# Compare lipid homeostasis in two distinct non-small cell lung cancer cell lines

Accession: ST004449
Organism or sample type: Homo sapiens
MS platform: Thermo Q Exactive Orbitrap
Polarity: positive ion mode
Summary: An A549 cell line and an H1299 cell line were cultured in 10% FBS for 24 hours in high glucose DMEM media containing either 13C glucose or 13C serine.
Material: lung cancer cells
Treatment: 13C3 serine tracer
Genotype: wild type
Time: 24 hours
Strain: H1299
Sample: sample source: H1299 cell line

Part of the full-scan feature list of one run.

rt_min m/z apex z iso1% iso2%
1.70 316.1365 1.8e6 - - -
1.71 393.2973 2.1e6 - - -
1.72 444.8712 2.3e6 - - -
1.73 524.8774 1.7e6 - - -
1.77 468.9157 2.5e6 - - -
1.77 326.9569 1.7e6 - - -
1.79 490.9632 6.4e6 - - -
1.79 548.9219 2.4e6 - - -
1.79 410.9570 2.1e6 1 10 -
1.79 492.9601 1.9e6 - - -
1.80 260.9279 8.6e6 - - -
1.80 408.9600 6.6e6 - - -
1.81 296.0659 3.9e7 1 9 8
1.82 280.0920 7.1e7 1 9 1
1.82 466.9187 3.9e6 - - -
1.82 630.9249 1.6e6 - - -
1.84 276.9019 1.9e6 - - -
1.84 424.9339 2.5e6 - - -
1.84 482.8926 1.6e6 - - -
1.84 299.0087 1.6e6 - - -
1.85 572.9663 4.0e6 - - -
1.85 262.9251 3.4e6 - - -
1.89 654.9694 2.0e6 - - -
1.90 506.9372 2.4e6 - - -
1.90 340.0718 2.1e6 1 12 -
1.91 355.0463 2.4e6 - - -
1.91 326.0561 2.4e6 1 10 -
1.91 515.0078 1.3e7 - - -
1.91 448.1430 2.4e6 - - -
1.92 433.0045 1.7e7 - - -
1.92 362.0949 5.8e6 1 11 -
1.92 530.9816 3.1e6 - - -
1.94 516.0111 1.7e6 1 26 -
1.95 268.9983 5.2e7 1 7 -
1.95 351.0013 8.2e6 - - -
1.95 597.0108 5.9e6 1 14 -
1.96 448.9784 4.4e6 1 10 -
1.96 679.0138 2.1e6 - - -
1.97 366.9753 3.0e6 - - -
1.97 434.0080 1.7e6 - - -
1.98 284.9723 1.3e7 - - -
3.58 297.0825 3.7e6 1 25 15
4.17 266.1727 2.0e6 1 13 1
4.27 480.2780 5.5e6 1 28 4
4.27 516.2991 1.8e6 1 28 5
4.28 498.2885 2.0e6 1 29 4
4.28 533.3258 1.7e6 1 30 4
4.28 538.2810 1.7e6 1 29 4
4.64 462.2674 1.7e6 1 29 5
4.64 533.3259 4.1e6 1 29 4
4.64 480.2780 2.6e6 1 28 4
4.64 516.2993 2.5e6 1 30 4
4.64 498.2886 2.5e6 1 30 4
4.64 538.2811 1.9e6 1 27 4
4.99 516.2089 4.2e6 1 27 8
5.00 393.2863 1.6e6 1 24 3
5.66 326.1996 1.5e6 1 16 5
5.67 343.2955 1.2e7 1 21 2
5.67 365.2774 3.2e6 1 19 3
5.81 285.2900 2.2e6 1 17 2
5.88 304.2998 2.0e7 1 23 2
5.89 301.2851 3.7e6 1 19 1
5.92 430.8882 1.8e6 1 8 74
6.09 335.1650 3.8e6 1 18 4
6.09 330.2096 2.5e6 1 19 5
6.21 546.3087 3.5e6 1 25 5
6.23 489.2983 5.0e6 1 23 3
6.27 355.2242 2.0e6 1 18 -
6.28 371.3156 4.1e6 - - -
6.29 267.1719 1.2e7 1 13 1
6.29 279.1591 5.4e6 1 18 1
6.29 399.2505 2.9e7 1 21 2
6.31 361.2219 5.7e6 1 21 2
6.31 259.1540 1.7e6 1 14 -
6.34 458.2924 2.5e6 1 21 3
6.34 498.2849 1.7e6 1 21 3
6.34 476.3030 1.5e6 1 19 4
6.37 301.1409 2.9e6 1 16 -
6.42 273.1848 2.2e6 1 21 1
6.42 371.3236 1.6e7 1 19 2
6.44 349.1806 3.9e6 1 19 5
6.44 344.2253 3.6e6 1 18 4
6.49 371.3242 3.8e6 - - -
6.51 468.3084 2.0e6 1 25 3
6.55 345.1847 5.0e6 1 26 3
6.58 494.3240 1.8e6 1 25 3
6.61 332.3312 2.6e7 1 25 3
6.75 329.3163 2.5e6 1 20 -
6.75 487.3555 1.8e6 1 24 -
6.77 494.3241 2.4e6 1 28 -
6.79 433.3312 1.5e6 1 30 -
6.82 358.2409 2.0e6 1 21 5
6.83 363.1962 2.2e6 1 20 4
6.84 403.2325 3.3e6 1 22 3
6.84 329.1594 1.6e6 1 16 -
6.88 297.1637 1.6e6 1 23 3
6.93 544.3397 1.9e6 1 28 5
6.95 509.3373 2.9e6 1 23 4
6.96 487.3553 1.6e7 1 26 4
6.97 332.3207 1.7e6 1 20 2
6.97 666.4340 5.3e6 1 37 8
6.98 574.3396 6.2e6 1 28 5
6.98 614.3321 2.1e6 1 28 5
6.98 592.3502 1.8e6 1 25 5
7.02 517.3295 8.7e6 1 26 4
7.02 539.3115 2.0e6 1 23 4
7.03 307.3333 7.9e6 1 18 2
7.03 289.3229 6.2e6 1 18 2
7.03 326.3779 2.5e6 1 23 2
7.03 502.2926 2.2e6 1 29 17
7.04 445.3083 6.5e6 1 22 3
7.04 311.1791 1.7e6 1 28 4
7.04 300.2895 1.6e6 1 23 19
7.04 282.2790 1.5e6 1 23 19
7.09 382.2619 1.7e6 1 20 5
7.10 520.3397 2.3e6 1 29 4
7.11 544.3397 2.9e6 1 26 4
7.14 486.3236 4.7e6 1 24 4
7.14 504.3342 3.1e6 1 25 4
7.14 526.3160 3.1e6 1 23 4
7.14 468.3131 2.4e6 1 26 3
7.14 332.3206 1.9e6 1 20 2
7.19 502.2926 4.3e6 1 27 12
7.19 526.2930 2.2e6 1 29 11
7.20 402.3575 1.7e6 1 26 3
7.21 311.1791 1.6e6 1 25 4
7.22 496.3397 1.3e7 1 26 4
7.22 518.3217 2.1e6 1 26 5
7.24 309.3491 1.0e7 1 19 2
7.35 399.3580 1.8e6 1 24 3
7.42 311.1792 2.4e6 1 25 3
7.44 583.3238 1.6e6 1 28 6
7.45 496.3398 7.7e7 1 27 4
7.45 518.3215 1.5e7 1 27 4
7.48 522.3552 1.1e7 1 28 4
7.48 544.3372 1.9e6 1 30 4
7.55 360.3622 2.2e6 1 25 -
7.58 315.1744 5.1e7 1 25 3
7.58 337.1560 8.2e6 1 25 3
7.71 522.3555 1.9e7 1 30 5
7.71 544.3374 3.9e6 1 27 4
7.72 515.3871 3.2e6 1 26 4
7.80 480.3084 2.7e6 1 30 25
7.84 473.3397 2.0e6 1 24 3
7.86 650.4391 2.7e6 1 34 8
7.87 379.2378 5.4e6 1 25 3
7.87 250.0862 3.4e6 1 19 2
7.87 425.2868 2.4e6 1 22 2
7.87 362.2112 2.3e6 1 27 3
7.88 420.3312 3.1e7 1 25 3
7.88 403.3052 5.5e6 1 25 3
7.93 602.3712 3.0e6 1 30 6
7.93 417.3364 2.5e6 1 28 4
7.97 515.3868 3.0e7 1 27 5
7.97 537.3687 6.0e6 1 29 4
7.97 545.3608 3.4e6 1 28 4
7.97 482.3607 2.7e6 1 26 6
8.07 473.3397 1.4e7 1 24 3
8.08 495.3217 3.2e6 1 24 3
8.09 532.3657 1.7e6 1 27 4
8.10 514.3552 2.1e6 1 25 4
8.10 554.3476 1.5e6 1 26 4
8.12 301.2113 2.5e6 1 17 -
8.14 371.1014 1.7e6 - - -
8.23 430.3890 1.7e6 1 26 3
8.27 524.3711 4.0e6 1 28 4
8.41 637.3055 6.9e6 1 36 7
8.41 654.3321 6.5e6 1 37 7
8.45 256.2634 5.8e6 1 18 1
8.51 353.2661 2.4e6 1 20 2
8.51 331.2841 1.5e6 1 21 2
8.52 313.2735 3.0e6 1 19 2
8.54 524.3713 3.4e7 1 30 5
8.54 546.3530 7.3e6 1 28 4
8.64 482.3241 2.2e6 1 35 -
8.70 353.2661 8.0e6 1 21 2
8.70 313.2735 6.9e6 1 21 2
8.70 331.2841 6.8e6 1 21 2
8.98 357.2999 3.3e6 1 24 2
8.98 379.2818 3.1e6 1 24 2
9.10 543.4190 1.2e7 1 30 6
9.10 565.4007 2.6e6 1 29 5
9.14 628.1957 2.3e6 1 58 38
9.20 501.3721 4.6e6 1 27 5
9.96 657.2348 3.1e6 1 30 6
10.07 702.2148 2.5e6 1 67 52
10.39 803.5446 2.0e6 1 51 14
10.91 776.2315 2.7e6 1 73 58
10.97 678.9023 2.8e6 2 79 -
10.97 1378.7808 2.0e6 1 74 45
10.99 675.6753 1.6e6 1 51 11
11.06 621.3097 2.3e6 1 36 6
11.07 1153.7206 2.5e6 1 65 48
11.07 1175.7023 2.0e6 1 69 49
11.08 862.6246 2.7e6 1 55 36
11.16 540.5033 3.4e6 1 37 6
11.23 725.5124 2.3e6 1 41 9
11.33 540.5031 5.1e6 1 36 7
11.33 734.4987 1.7e6 1 40 9
11.38 776.5799 1.9e6 1 49 11
11.48 843.5142 2.2e6 1 47 13
11.49 549.4875 6.1e6 1 40 8
11.49 831.4993 2.2e6 1 46 11
11.49 838.5590 1.5e6 1 50 14
11.58 760.5563 1.5e6 1 43 12
11.61 737.5059 1.7e6 1 37 10
11.64 850.2503 2.8e6 1 77 59
11.65 857.5141 5.1e6 1 48 12
11.66 575.5027 1.6e7 1 40 8
11.66 835.5326 3.7e6 1 48 13
11.66 852.5588 2.4e6 1 46 12
11.77 599.5027 1.1e7 1 43 9
11.77 881.5143 4.5e6 1 49 10
11.77 859.5325 4.2e6 1 47 14
11.77 876.5590 2.8e6 1 50 13
11.79 893.6742 2.3e6 1 55 16
11.80 763.5214 1.6e6 1 40 -
11.81 750.5633 1.7e6 1 42 10
11.85 697.5244 2.7e6 1 45 30
11.86 568.5339 9.1e6 1 41 7
11.86 634.4795 2.1e6 1 40 9
11.86 828.5635 1.7e6 1 50 14
11.86 649.5181 1.6e6 1 50 9
11.86 850.5454 1.6e6 1 56 -
11.87 675.5428 4.9e7 1 46 29
11.90 614.3815 2.1e6 2 80 -
11.91 625.5183 2.9e7 1 45 11
11.91 885.5481 1.1e7 1 54 15
11.91 902.5748 9.3e6 1 54 15
11.91 907.5298 7.5e6 1 50 13
11.96 753.5427 5.8e6 1 42 11
11.96 672.5405 1.9e6 1 49 43
11.99 678.5061 4.7e7 1 41 10
11.99 700.4879 3.1e6 1 38 7
12.00 855.6525 7.6e6 1 48 14
12.00 780.5376 3.9e6 1 44 12
12.00 877.6344 3.9e6 1 46 15
12.00 589.5182 1.8e6 1 40 9
12.01 752.5218 1.6e6 1 43 9
12.02 568.5340 1.3e7 1 37 9
12.02 601.5183 3.1e6 1 36 8
12.02 762.5296 2.7e6 1 33 7
12.02 757.5740 1.9e6 1 43 13
12.04 551.5026 8.1e6 1 37 7
12.05 833.5141 1.6e6 1 45 17
12.07 1087.6852 1.8e6 1 72 38
12.10 710.6142 5.9e7 1 42 10
12.10 701.5584 4.9e7 1 46 13
12.10 732.5961 4.3e6 1 40 8
12.10 723.5396 3.5e6 1 45 11
12.11 613.5178 1.9e6 1 42 10
12.11 1055.7148 1.8e6 1 61 18
12.12 1033.7329 4.0e6 1 56 21
12.14 1046.6585 4.4e6 1 64 38
12.15 1024.6769 1.5e7 1 58 32
12.15 1006.6661 1.8e6 1 73 33
12.18 806.5530 2.1e6 1 49 -
12.19 704.5216 9.4e7 1 42 10
12.19 577.5183 7.3e7 1 40 9
12.19 837.5478 1.5e7 1 53 -
12.19 698.5561 3.4e6 1 46 12
12.19 726.5032 3.4e6 1 46 6
12.19 854.5743 8.1e6 1 46 13
12.21 859.5296 8.2e6 1 49 13
12.21 839.5538 2.4e6 - - -
12.21 677.5585 1.9e6 1 55 66
12.25 924.2690 2.4e6 1 85 74
12.26 657.2339 4.7e6 1 25 7
12.27 787.5183 2.3e6 1 38 -
12.29 689.5583 3.5e7 1 43 13
12.29 765.5369 2.4e7 1 41 10
12.29 763.5304 9.1e6 1 62 -
12.30 762.5270 6.2e6 - - -
12.31 766.5574 3.8e6 1 46 13
12.31 771.5133 2.4e6 1 43 13
12.32 749.5316 2.8e6 1 42 12
12.33 603.5338 4.9e7 1 43 9
12.33 863.5636 1.1e7 1 50 14
12.33 667.5609 3.4e6 1 45 10
12.33 715.5813 1.8e6 1 42 10
12.33 693.5993 1.2e7 1 41 8
12.33 880.5908 8.6e6 1 49 12
12.33 675.5888 4.9e6 1 45 10
12.33 885.5454 4.7e6 1 50 -
12.37 752.5189 3.1e6 1 48 -
12.38 730.5373 1.1e8 1 46 12
12.38 778.5369 8.0e6 1 50 -
12.39 884.6059 4.1e6 1 63 39
12.40 928.5901 2.0e6 1 57 -
12.40 911.5645 2.0e6 1 55 -
12.40 692.5215 1.8e7 1 42 9
12.40 844.6133 6.0e6 1 55 42
12.40 651.5336 5.1e6 1 46 -
12.40 520.5080 2.3e6 1 44 -
12.40 828.5531 1.7e6 1 53 -
12.41 862.6242 4.3e7 1 57 36
12.43 627.5340 1.3e8 1 45 11
12.43 887.5637 4.6e7 1 51 15
12.43 531.4071 2.4e7 1 33 5
12.43 909.5454 7.8e6 1 49 -
12.43 805.5741 4.2e6 1 51 -
12.43 688.4902 2.3e6 1 41 29
12.44 904.5903 3.3e7 1 54 16
12.44 754.5373 1.4e7 1 48 10
12.47 809.6052 3.0e6 1 52 14
12.47 792.5780 2.2e6 1 51 12
12.48 620.5656 1.2e7 1 41 8
12.50 839.5530 8.5e6 1 42 9
12.50 664.5269 7.3e6 1 38 8
12.50 788.5428 4.4e6 - - -
12.50 836.5433 2.1e6 - - -
12.51 791.5529 1.5e7 1 41 10
12.51 789.5464 5.6e6 1 59 -
12.51 837.5473 3.1e6 1 61 -
12.51 878.8162 2.1e6 1 64 -
12.53 856.5950 2.2e6 1 47 12
12.53 815.5526 7.3e6 1 45 11
12.53 591.5341 4.1e6 1 43 8
12.53 813.5480 2.3e6 - - -
12.53 812.5435 2.0e6 - - -
12.54 804.5533 2.2e7 1 50 12
12.56 653.5497 5.3e6 1 45 12
12.56 516.4253 5.0e6 1 30 5
12.56 564.4286 4.6e6 1 30 5
12.57 913.5798 2.1e6 1 55 16
12.58 930.6075 1.7e6 1 53 19
12.59 718.5376 2.8e7 1 42 11
12.60 808.5689 1.5e7 1 50 15
12.60 762.5059 2.0e6 1 56 40
12.60 802.5347 1.6e6 1 51 -
12.61 780.5530 3.5e7 1 47 12
12.61 745.5503 2.6e6 1 35 8
12.62 723.5683 4.9e7 1 43 10
12.62 756.5527 3.8e7 1 47 11
12.62 722.5626 1.9e6 - - -
12.62 778.5348 1.7e6 1 31 -
12.62 776.5424 1.7e6 - - -
12.62 777.5465 1.6e6 1 39 33
12.63 781.5733 8.2e6 1 41 12
12.63 779.5533 4.0e6 - - -
12.65 785.6053 2.9e6 1 45 11
12.65 768.5785 2.0e6 1 48 13
12.66 596.5652 1.8e7 1 40 8
12.66 681.5218 9.3e6 1 39 12
12.66 636.4955 2.0e6 1 41 -
12.66 568.2957 1.6e6 - - -
12.67 629.5496 1.4e7 1 41 11
12.67 738.5055 7.0e6 1 47 29
12.67 841.5685 3.3e6 1 46 14
12.67 906.6065 3.1e6 1 53 15
12.67 703.5747 4.7e8 1 49 34
12.67 725.5556 1.5e7 1 47 33
12.67 889.5793 3.7e6 1 53 16
12.68 1406.1415 3.5e6 1 105 99
12.68 690.5432 1.7e6 - - -
12.68 878.5682 1.7e6 1 56 18
12.71 579.5340 1.3e7 1 41 9
12.73 682.5612 2.0e7 1 53 46
12.73 646.5811 3.8e6 1 45 11
12.73 831.5899 2.0e6 - - -
12.73 538.5187 1.9e6 - - -
12.74 700.5726 4.3e7 1 54 49
12.74 854.5686 8.1e6 1 53 13
12.74 520.5082 3.5e6 1 43 -
12.74 522.5149 1.6e6 1 39 -
12.74 722.5526 3.8e6 1 38 41
12.75 744.5528 1.8e7 1 45 12
12.75 808.5692 1.4e7 1 47 13
12.76 814.5589 3.5e6 - - -
12.78 780.5531 4.4e7 1 48 -
12.78 1412.0688 6.6e6 1 83 42
12.78 815.5619 3.3e6 1 58 -
12.79 706.5377 3.7e8 1 43 11
12.79 728.5192 1.5e7 1 44 -
12.79 817.5685 8.7e6 - - -
12.79 802.5352 1.7e6 1 52 -
12.80 681.5771 4.3e6 1 46 11
12.81 830.5688 1.0e7 1 45 17
12.81 740.5123 1.9e6 1 40 -
12.82 536.1649 5.4e6 1 41 27
12.82 768.5532 4.5e6 1 47 14
12.82 657.2343 2.7e6 1 29 9
12.83 605.5498 7.1e7 1 44 10
12.83 865.5795 1.4e7 1 52 19
12.83 882.6062 7.4e6 1 53 16
12.83 887.5615 5.5e6 - - -
12.86 888.5650 2.5e6 - - -
12.86 692.5225 2.1e6 1 47 -
12.87 731.6916 7.5e6 1 47 13
12.87 525.5364 6.6e7 1 36 6
12.87 738.6457 4.8e7 1 45 10
12.87 543.5469 3.5e7 1 36 6
12.87 834.5844 5.2e6 1 52 16
12.87 565.5288 5.0e6 1 36 7
12.87 524.5303 4.4e6 - - -
12.87 678.5422 1.9e6 1 46 10
12.88 729.5905 1.1e7 1 47 13
12.88 542.5407 2.6e6 - - -
12.89 806.5685 5.9e7 1 50 -
12.89 818.5706 5.9e6 1 44 12
